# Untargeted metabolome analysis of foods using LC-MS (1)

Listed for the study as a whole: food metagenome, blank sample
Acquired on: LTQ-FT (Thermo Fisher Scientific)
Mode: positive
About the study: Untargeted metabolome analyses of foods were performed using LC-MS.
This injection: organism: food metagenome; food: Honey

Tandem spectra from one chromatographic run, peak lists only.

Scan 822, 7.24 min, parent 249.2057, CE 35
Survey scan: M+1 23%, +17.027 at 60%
101.011   4 / 111.018   1 / 116.909   9 / 172.806   100 / 174.880   3 / 188.926   6 / 190.946   3 / 192.940   1 / 203.012   7 / 206.965   2 / 208.030   3 / 220.975   2 / 230.907   8

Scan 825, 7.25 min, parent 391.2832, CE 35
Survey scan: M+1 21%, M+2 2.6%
113.930   11 / 144.898   3 / 149.057   100 / 150.037   43 / 166.951   34 / 167.846   18 / 261.050   32 / 278.766   55 / 279.957   61 / 303.210   7 / 311.983   6 / 322.187   4 / 329.997   5 / 333.054   8 / 335.877   4 / 347.184   5 / 356.084   6 / 356.707   15 / 374.152   4 / 383.096   9

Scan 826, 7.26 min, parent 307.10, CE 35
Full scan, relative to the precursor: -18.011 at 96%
129.997   4 / 144.856   32 / 159.184   4 / 162.795   14 / 202.928   23 / 228.841   38 / 243.039   22 / 245.099   7 / 253.258   13 / 261.190   15 / 262.987   18 / 266.186   5 / 271.126   65 / 289.084   100

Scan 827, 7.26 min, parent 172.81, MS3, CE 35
54.016   19 / 115.078   100 / 117.034   73

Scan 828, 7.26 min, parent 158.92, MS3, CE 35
96.918   100 / 113.009   5 / 114.867   21 / 117.580   3 / 128.897   2 / 140.689   2

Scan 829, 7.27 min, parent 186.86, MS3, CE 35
96.700   14 / 114.935   35 / 124.794   51 / 128.930   5 / 142.929   51 / 145.886   100 / 158.865   4 / 163.965   3 / 168.783   4

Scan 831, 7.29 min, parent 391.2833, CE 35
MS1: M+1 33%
149.009   100 / 150.089   39 / 166.977   53 / 167.886   24 / 179.066   6 / 257.058   2 / 279.056   61 / 280.112   51 / 325.225   2 / 336.294   4 / 338.165   12 / 345.812   2 / 351.097   36 / 374.847   7

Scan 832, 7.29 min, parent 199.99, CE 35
158.896   100 / 181.867   3

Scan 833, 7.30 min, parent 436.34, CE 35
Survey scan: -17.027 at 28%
260.312   3 / 278.875   5 / 391.059   100 / 392.749   5 / 404.383   2 / 414.053   2 / 418.238   3 / 419.155   3 / 421.873   4 / 424.344   4

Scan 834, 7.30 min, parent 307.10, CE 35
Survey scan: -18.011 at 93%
108.967   3 / 126.898   3 / 144.991   23 / 149.042   2 / 163.143   4 / 165.173   3 / 180.194   4 / 181.170   14 / 183.146   3 / 211.201   2 / 217.145   6 / 221.102   2 / 229.253   4 / 233.085   4 / 235.033   4 / 240.849   14 / 243.189   7 / 253.005   9 / 258.752   7 / 260.941   40 / 264.909   6 / 265.961   19 / 270.751   38 / 287.144   7 / 289.072   100 / 289.872   9 / 297.865   8 / 299.207   5

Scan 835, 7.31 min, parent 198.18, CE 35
69.042   12 / 71.958   8 / 80.906   37 / 82.899   36 / 83.878   6 / 84.885   5 / 92.926   44 / 95.071   34 / 96.874   56 / 99.899   15 / 107.094   26 / 110.128   7 / 110.962   17 / 114.110   19 / 115.893   5 / 120.957   7 / 124.950   5 / 134.911   15 / 136.973   3 / 137.999   13 / 144.820   4 / 153.960   11 / 156.894   100 / 161.083   8 / 163.166   11 / 169.978   9 / 179.890   83 / 188.772   10

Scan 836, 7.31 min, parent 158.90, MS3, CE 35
96.782   100 / 112.866   2 / 114.960   21 / 117.802   1 / 128.813   2
